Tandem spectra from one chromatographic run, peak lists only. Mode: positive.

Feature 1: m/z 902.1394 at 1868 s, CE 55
<peaks>
889.3630 | 100
845.2917 | 88
624.9526 | 98
334.7866 | 83
299.6873 | 79
66.0547 | 73
63.9952 | 78
</peaks>

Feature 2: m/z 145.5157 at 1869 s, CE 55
<peaks>
130.9434 | 100
59.2622 | 76
51.3641 | 79
</peaks>

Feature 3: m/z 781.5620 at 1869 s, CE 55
<peaks>
768.7914 | 84
699.1228 | 75
551.2117 | 100
499.5730 | 82
286.2773 | 74
277.2742 | 82
169.1911 | 79
155.8150 | 76
</peaks>

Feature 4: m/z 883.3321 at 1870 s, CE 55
<peaks>
496.4332 | 82
326.8482 | 97
301.1045 | 81
94.1190 | 100
91.0690 | 96
</peaks>

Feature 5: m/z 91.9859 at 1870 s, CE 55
<peaks>
77.1105 | 100
56.7541 | 89
53.3918 | 88
</peaks>

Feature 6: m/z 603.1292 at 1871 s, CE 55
<peaks>
305.3619 | 86
203.1810 | 79
183.9315 | 76
181.1084 | 100
137.8995 | 95
</peaks>

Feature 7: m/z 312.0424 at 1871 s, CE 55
<peaks>
114.5894 | 100
90.9983 | 59
79.1948 | 66
69.3548 | 72
64.0420 | 65
61.5075 | 61
53.2697 | 57
</peaks>

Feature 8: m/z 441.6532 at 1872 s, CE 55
<peaks>
324.6353 | 79
304.6072 | 88
288.1797 | 85
108.0844 | 92
101.4444 | 100
71.6614 | 73
51.6443 | 75
</peaks>

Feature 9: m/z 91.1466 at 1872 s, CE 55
<peaks>
67.8530 | 100
58.9441 | 93
54.9637 | 93
51.2679 | 90
51.2300 | 83
</peaks>

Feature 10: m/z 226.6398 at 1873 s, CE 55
<peaks>
126.6534 | 100
111.7484 | 92
100.4300 | 94
89.4127 | 98
88.1586 | 81
81.5787 | 95
79.3131 | 82
65.4696 | 79
62.5660 | 88
57.3810 | 96
</peaks>

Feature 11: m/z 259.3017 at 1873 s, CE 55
<peaks>
219.7533 | 86
73.1779 | 92
65.0918 | 100
50.4893 | 65
</peaks>

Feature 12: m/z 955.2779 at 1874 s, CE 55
<peaks>
715.6982 | 86
559.1459 | 100
450.0429 | 94
123.0045 | 95
90.9976 | 81
68.0021 | 83
</peaks>

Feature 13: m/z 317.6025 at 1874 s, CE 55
<peaks>
222.4159 | 100
144.8022 | 98
137.3161 | 92
127.7432 | 93
107.8403 | 78
102.5110 | 92
91.1520 | 95
81.9880 | 90
75.3878 | 92
54.2276 | 80
</peaks>

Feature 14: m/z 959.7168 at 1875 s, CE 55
<peaks>
832.8022 | 100
611.7247 | 97
379.0343 | 91
347.7598 | 88
242.9933 | 87
223.9587 | 85
</peaks>

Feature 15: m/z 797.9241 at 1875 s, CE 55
<peaks>
491.6706 | 95
177.9022 | 100
163.1644 | 94
143.8605 | 90
101.0362 | 83
</peaks>

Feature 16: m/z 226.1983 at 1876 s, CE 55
<peaks>
151.6876 | 83
146.8314 | 81
136.2148 | 88
127.3082 | 85
121.8173 | 90
121.5433 | 98
105.5011 | 86
76.9916 | 91
76.8839 | 100
62.5052 | 82
</peaks>

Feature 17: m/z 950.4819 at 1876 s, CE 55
<peaks>
901.3655 | 100
800.7062 | 78
422.9748 | 64
378.3415 | 66
73.1078 | 62
</peaks>

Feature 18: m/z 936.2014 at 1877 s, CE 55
<peaks>
885.0876 | 100
774.5846 | 83
390.2454 | 74
345.3916 | 78
335.3692 | 72
</peaks>

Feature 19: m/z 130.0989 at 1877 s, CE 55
<peaks>
125.8790 | 92
87.1241 | 96
83.0439 | 100
60.8948 | 90
</peaks>

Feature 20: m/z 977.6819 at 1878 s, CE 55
<peaks>
742.9708 | 97
671.1658 | 97
551.0487 | 100
188.5039 | 83
147.6352 | 85
115.2923 | 85
96.5643 | 84
69.5136 | 92
</peaks>

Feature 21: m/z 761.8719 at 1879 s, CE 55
<peaks>
743.9828 | 96
693.3342 | 89
538.1304 | 98
482.1338 | 100
462.7868 | 80
452.5520 | 89
299.2353 | 81
142.9078 | 94
</peaks>

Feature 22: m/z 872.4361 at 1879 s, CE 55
<peaks>
726.2544 | 77
725.0521 | 66
721.9684 | 100
568.5156 | 67
491.9480 | 78
430.1354 | 66
86.0575 | 62
</peaks>

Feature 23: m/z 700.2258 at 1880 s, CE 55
<peaks>
491.7085 | 100
453.7592 | 88
336.6952 | 76
281.7782 | 80
76.0281 | 72
65.8911 | 69
62.0030 | 80
</peaks>

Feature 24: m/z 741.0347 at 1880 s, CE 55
<peaks>
409.7306 | 91
207.1563 | 95
189.2203 | 100
144.1915 | 95
118.1243 | 89
103.8823 | 86
99.8863 | 92
72.0677 | 78
58.0836 | 85
</peaks>

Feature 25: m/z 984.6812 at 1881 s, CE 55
<peaks>
853.8434 | 100
486.9626 | 100
311.8388 | 90
154.0486 | 81
</peaks>

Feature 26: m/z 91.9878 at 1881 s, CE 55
<peaks>
90.2464 | 100
62.5765 | 82
57.9663 | 79
51.9224 | 70
</peaks>

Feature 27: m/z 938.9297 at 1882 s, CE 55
<peaks>
713.2266 | 100
507.4397 | 93
469.5627 | 87
106.3810 | 73
76.7512 | 67
</peaks>

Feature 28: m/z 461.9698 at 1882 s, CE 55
<peaks>
340.9008 | 88
112.5825 | 100
88.5500 | 75
80.7926 | 71
80.4842 | 78
61.3067 | 74
58.5657 | 75
51.5764 | 74
</peaks>

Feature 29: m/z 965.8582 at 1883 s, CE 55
<peaks>
775.5069 | 100
522.2094 | 86
447.0423 | 68
332.3369 | 71
303.3163 | 74
</peaks>

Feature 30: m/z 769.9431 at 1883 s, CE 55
<peaks>
372.6706 | 100
293.7064 | 92
197.0802 | 87
190.8676 | 92
165.0525 | 74
87.0605 | 90
80.9527 | 71
</peaks>

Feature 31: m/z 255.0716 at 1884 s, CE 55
<peaks>
231.5038 | 98
181.5370 | 100
157.8613 | 94
145.6486 | 100
80.6249 | 84
75.8612 | 86
56.4349 | 83
53.3151 | 96
</peaks>

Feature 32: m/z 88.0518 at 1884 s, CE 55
<peaks>
85.9955 | 79
84.9470 | 73
68.3267 | 85
61.5210 | 100
55.3316 | 66
53.4895 | 69
</peaks>

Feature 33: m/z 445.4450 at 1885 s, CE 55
<peaks>
379.3134 | 81
278.8266 | 80
271.0686 | 91
254.9913 | 86
240.0708 | 100
213.8223 | 86
198.2281 | 86
113.0947 | 80
80.0097 | 70
</peaks>

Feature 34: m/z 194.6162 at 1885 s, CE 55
<peaks>
116.4594 | 86
82.4369 | 86
72.4801 | 100
61.0457 | 83
50.6633 | 81
</peaks>

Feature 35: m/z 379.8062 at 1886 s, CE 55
<peaks>
192.1724 | 83
171.8815 | 100
92.0140 | 90
81.9913 | 83
</peaks>

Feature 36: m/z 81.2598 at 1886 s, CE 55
<peaks>
73.6369 | 100
63.4105 | 83
</peaks>

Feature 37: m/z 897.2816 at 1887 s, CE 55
<peaks>
654.3226 | 94
550.6766 | 100
542.6043 | 90
528.6634 | 87
497.2440 | 81
302.3027 | 95
268.7477 | 92
143.8810 | 94
</peaks>

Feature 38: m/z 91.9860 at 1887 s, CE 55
<peaks>
85.9229 | 94
80.3937 | 100
60.7560 | 92
59.6153 | 90
58.8871 | 86
57.9370 | 86
54.4201 | 90
53.1053 | 88
52.7400 | 83
</peaks>

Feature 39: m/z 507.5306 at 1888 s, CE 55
<peaks>
212.8876 | 84
194.0196 | 89
156.2318 | 82
154.2498 | 82
124.5387 | 100
114.4331 | 81
75.1645 | 81
74.3451 | 71
61.2413 | 81
</peaks>

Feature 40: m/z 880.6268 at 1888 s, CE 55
<peaks>
817.4666 | 88
394.2296 | 85
246.0201 | 92
149.1398 | 100
128.8743 | 92
118.8830 | 83
</peaks>

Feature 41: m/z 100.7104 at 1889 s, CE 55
<peaks>
95.0944 | 100
82.8944 | 91
78.4420 | 96
</peaks>

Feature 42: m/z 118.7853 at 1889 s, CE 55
<peaks>
99.8972 | 98
92.4060 | 93
86.4509 | 91
82.5532 | 100
82.4595 | 96
81.5913 | 92
78.6053 | 98
78.5665 | 97
63.3452 | 98
52.5016 | 92
</peaks>

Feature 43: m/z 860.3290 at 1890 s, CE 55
<peaks>
376.3464 | 84
236.5677 | 100
97.5081 | 81
67.5333 | 75
</peaks>

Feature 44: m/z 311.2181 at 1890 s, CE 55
<peaks>
116.6500 | 95
100.1126 | 82
91.2022 | 77
76.9079 | 88
61.6558 | 84
52.9851 | 100
</peaks>

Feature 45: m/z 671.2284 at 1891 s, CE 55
<peaks>
356.8361 | 82
295.8120 | 100
105.1166 | 78
88.1045 | 75
75.0196 | 73
54.9393 | 76
</peaks>

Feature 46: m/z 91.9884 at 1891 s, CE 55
<peaks>
87.6094 | 100
68.9034 | 85
67.9987 | 100
56.8259 | 84
55.6516 | 85
</peaks>

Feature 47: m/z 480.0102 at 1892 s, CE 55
<peaks>
278.7469 | 100
84.7099 | 81
73.5856 | 78
</peaks>

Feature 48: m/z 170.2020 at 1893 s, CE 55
<peaks>
110.2103 | 79
86.4423 | 100
80.9706 | 96
64.1732 | 81
</peaks>

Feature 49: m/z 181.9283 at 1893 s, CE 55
<peaks>
179.5359 | 82
171.1528 | 78
106.9913 | 83
104.2358 | 84
98.6864 | 100
58.8476 | 76
</peaks>

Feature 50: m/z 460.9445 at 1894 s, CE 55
<peaks>
388.7645 | 100
116.1181 | 94
71.8842 | 94
54.0823 | 76
</peaks>

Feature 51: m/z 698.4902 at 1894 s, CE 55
<peaks>
380.4728 | 100
295.2382 | 99
211.5920 | 88
182.1514 | 87
131.3592 | 96
122.6927 | 93
84.1647 | 87
66.6658 | 92
52.8000 | 76
51.1526 | 72
</peaks>

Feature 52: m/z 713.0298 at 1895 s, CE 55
<peaks>
667.5903 | 96
652.4952 | 100
132.7002 | 81
107.8633 | 80
107.5554 | 76
60.6769 | 67
59.2708 | 80
</peaks>

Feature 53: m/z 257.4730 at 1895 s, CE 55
<peaks>
175.6017 | 100
95.8335 | 96
90.3815 | 81
76.9783 | 90
73.7521 | 95
</peaks>

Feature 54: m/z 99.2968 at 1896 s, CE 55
<peaks>
68.5253 | 79
57.0635 | 73
55.1798 | 100
</peaks>

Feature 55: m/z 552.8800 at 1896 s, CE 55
<peaks>
286.2940 | 90
277.8852 | 100
171.8140 | 83
127.5888 | 85
88.1985 | 76
66.4916 | 79
63.4943 | 70
56.2281 | 66
</peaks>

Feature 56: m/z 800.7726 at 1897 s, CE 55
<peaks>
343.4229 | 100
342.8688 | 93
174.8052 | 83
105.1052 | 85
</peaks>

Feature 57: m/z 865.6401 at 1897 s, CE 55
<peaks>
601.7089 | 100
299.1026 | 90
284.6723 | 90
95.4642 | 82
</peaks>

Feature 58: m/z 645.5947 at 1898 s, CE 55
<peaks>
570.4736 | 100
550.2022 | 81
526.7755 | 98
356.6830 | 79
248.0609 | 85
240.1254 | 84
163.0319 | 73
159.0462 | 80
</peaks>

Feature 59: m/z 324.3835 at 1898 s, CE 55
<peaks>
229.6111 | 90
197.3491 | 92
191.1224 | 89
178.6697 | 89
114.5520 | 100
104.3613 | 100
102.2989 | 86
62.7925 | 86
61.6666 | 91
61.2540 | 82
</peaks>

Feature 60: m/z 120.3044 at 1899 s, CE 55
<peaks>
98.2213 | 100
72.5492 | 86
59.1603 | 85
58.3620 | 75
52.6660 | 77
</peaks>

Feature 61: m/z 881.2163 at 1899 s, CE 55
<peaks>
753.9058 | 92
556.5142 | 100
323.8947 | 90
154.1299 | 83
70.9669 | 74
</peaks>

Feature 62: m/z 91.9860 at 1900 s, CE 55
<peaks>
71.7321 | 100
71.0041 | 100
55.6354 | 86
52.3556 | 83
</peaks>

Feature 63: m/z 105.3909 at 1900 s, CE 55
<peaks>
94.5149 | 98
81.3728 | 100
79.0931 | 98
77.7475 | 91
72.4456 | 90
71.1902 | 92
70.3124 | 92
66.7724 | 90
60.7313 | 99
</peaks>

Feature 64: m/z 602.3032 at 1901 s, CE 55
<peaks>
511.4684 | 100
347.3192 | 88
179.0572 | 79
121.1003 | 93
</peaks>

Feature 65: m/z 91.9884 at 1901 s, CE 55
<peaks>
81.7766 | 100
67.4547 | 88
67.1913 | 83
60.0568 | 80
</peaks>

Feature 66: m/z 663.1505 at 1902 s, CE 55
<peaks>
176.0801 | 100
141.2397 | 88
116.5396 | 95
82.0723 | 77
70.4716 | 82
59.3235 | 88
54.6934 | 81
51.5133 | 75
</peaks>

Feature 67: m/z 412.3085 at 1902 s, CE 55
<peaks>
364.0525 | 84
351.0150 | 82
297.0134 | 73
236.8004 | 100
217.0281 | 71
56.0074 | 69
</peaks>

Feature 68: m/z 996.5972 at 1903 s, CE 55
<peaks>
547.5754 | 100
484.5123 | 85
409.1179 | 78
305.0685 | 76
129.9583 | 74
</peaks>

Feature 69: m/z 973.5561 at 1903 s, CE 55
<peaks>
521.4504 | 91
453.0027 | 100
247.3035 | 93
100.2393 | 78
</peaks>

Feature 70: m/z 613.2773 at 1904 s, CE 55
<peaks>
559.0330 | 100
162.6376 | 67
148.9972 | 71
127.5350 | 77
105.3640 | 77
102.1618 | 78
100.5172 | 70
89.2202 | 78
78.4351 | 73
71.1016 | 62
</peaks>

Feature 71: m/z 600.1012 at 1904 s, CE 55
<peaks>
331.1366 | 100
130.8576 | 93
65.0009 | 89
62.9499 | 93
</peaks>

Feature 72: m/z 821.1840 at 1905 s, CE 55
<peaks>
819.5556 | 100
441.4113 | 87
401.6099 | 80
205.7828 | 89
168.3211 | 84
140.2298 | 87
95.4021 | 82
75.3047 | 80
69.4471 | 80
61.8057 | 79
</peaks>

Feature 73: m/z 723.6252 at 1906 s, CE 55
<peaks>
124.5156 | 97
72.6350 | 84
68.5677 | 87
52.7696 | 100
</peaks>

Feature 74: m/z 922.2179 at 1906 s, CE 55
<peaks>
749.1129 | 100
555.6577 | 99
119.9598 | 81
91.9874 | 87
67.0749 | 84
</peaks>

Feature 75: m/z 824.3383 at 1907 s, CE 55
<peaks>
706.2912 | 100
391.1603 | 79
217.9710 | 84
172.0496 | 77
70.9446 | 66
</peaks>

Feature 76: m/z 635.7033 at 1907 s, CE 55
<peaks>
278.1583 | 88
150.7974 | 84
92.9075 | 100
86.6686 | 76
82.1477 | 80
73.5107 | 85
</peaks>

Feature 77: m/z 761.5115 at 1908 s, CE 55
<peaks>
246.9933 | 85
236.7948 | 100
189.5831 | 90
115.3409 | 91
84.5119 | 72
53.7411 | 77
</peaks>

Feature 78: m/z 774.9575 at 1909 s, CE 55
<peaks>
630.4992 | 87
285.0803 | 93
283.2642 | 70
77.0184 | 100
60.0789 | 66
</peaks>

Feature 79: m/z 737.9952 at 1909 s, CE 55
<peaks>
532.7438 | 100
498.4547 | 91
299.2990 | 94
241.8183 | 100
83.9364 | 81
</peaks>

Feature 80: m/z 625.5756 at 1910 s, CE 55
<peaks>
564.5225 | 100
522.4798 | 80
381.2135 | 80
361.0791 | 86
227.9848 | 86
181.9832 | 79
56.0602 | 67
</peaks>

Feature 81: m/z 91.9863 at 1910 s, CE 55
<peaks>
78.1798 | 85
76.3056 | 89
69.3177 | 100
</peaks>

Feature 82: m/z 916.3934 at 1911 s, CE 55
<peaks>
907.3886 | 100
600.0799 | 65
507.5803 | 73
503.7846 | 68
451.9808 | 75
373.3728 | 64
222.9141 | 67
117.0346 | 60
</peaks>

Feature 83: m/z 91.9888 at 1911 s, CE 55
<peaks>
69.9763 | 99
69.2761 | 85
67.8342 | 100
65.6872 | 94
63.9954 | 89
62.9717 | 79
58.2112 | 91
56.4539 | 100
55.7398 | 80
</peaks>

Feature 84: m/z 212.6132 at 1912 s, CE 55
<peaks>
89.7976 | 96
85.1825 | 100
79.6430 | 98
58.6128 | 97
58.6100 | 92
</peaks>

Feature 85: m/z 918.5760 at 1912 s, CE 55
<peaks>
442.1424 | 86
276.2355 | 84
194.8765 | 88
103.8983 | 100
</peaks>

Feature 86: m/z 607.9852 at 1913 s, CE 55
<peaks>
474.2598 | 100
362.3523 | 89
350.3111 | 100
304.0793 | 96
191.9890 | 96
50.0416 | 74
</peaks>

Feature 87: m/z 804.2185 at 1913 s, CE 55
<peaks>
679.7926 | 95
632.8705 | 89
576.5618 | 89
466.2989 | 100
121.8578 | 84
72.9843 | 75
</peaks>

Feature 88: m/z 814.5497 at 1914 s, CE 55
<peaks>
538.9087 | 90
525.8595 | 84
332.3590 | 100
301.9106 | 94
235.7810 | 76
183.2264 | 86
</peaks>

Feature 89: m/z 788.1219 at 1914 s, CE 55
<peaks>
489.3857 | 100
357.1246 | 98
273.9638 | 100
86.9904 | 93
</peaks>

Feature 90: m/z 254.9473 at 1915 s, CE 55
<peaks>
114.5668 | 83
114.5570 | 100
65.3534 | 79
62.1899 | 66
</peaks>

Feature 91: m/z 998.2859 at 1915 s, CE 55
<peaks>
606.9999 | 91
481.6775 | 100
470.3862 | 84
432.9595 | 90
300.2884 | 80
282.2509 | 83
168.1547 | 86
148.0526 | 74
</peaks>

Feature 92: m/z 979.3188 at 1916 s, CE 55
<peaks>
708.5236 | 100
546.0500 | 86
333.3549 | 89
294.3138 | 93
</peaks>

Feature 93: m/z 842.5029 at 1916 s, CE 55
<peaks>
713.1116 | 100
534.2421 | 96
440.9115 | 100
429.0821 | 93
387.8057 | 87
198.0306 | 88
109.0355 | 74
85.9273 | 76
</peaks>

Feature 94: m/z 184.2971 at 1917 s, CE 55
<peaks>
115.0912 | 100
100.6718 | 86
89.0949 | 88
63.4027 | 99
</peaks>

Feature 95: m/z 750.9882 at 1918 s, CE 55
<peaks>
729.4600 | 100
177.1659 | 74
141.9193 | 66
138.0826 | 79
93.8853 | 80
</peaks>

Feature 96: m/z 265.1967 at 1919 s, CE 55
<peaks>
221.1366 | 100
154.0963 | 99
148.0149 | 100
142.0186 | 93
111.0659 | 91
</peaks>

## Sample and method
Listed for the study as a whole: Human (Intestinal bacteria), Mouse (Intestinal bacteria), Bacteroides (B.fragilis and B.thetaiotaomicron)
Acquired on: Thermo Q-Exactive HF
Study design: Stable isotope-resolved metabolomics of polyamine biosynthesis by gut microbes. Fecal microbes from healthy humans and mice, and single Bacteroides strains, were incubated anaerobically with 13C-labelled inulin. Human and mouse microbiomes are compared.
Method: Fmoc-derivatization-LC-HRMS
Material: microbial cells
Treatment: 13C-labelled inulin tracer
Time: 24 h
Title: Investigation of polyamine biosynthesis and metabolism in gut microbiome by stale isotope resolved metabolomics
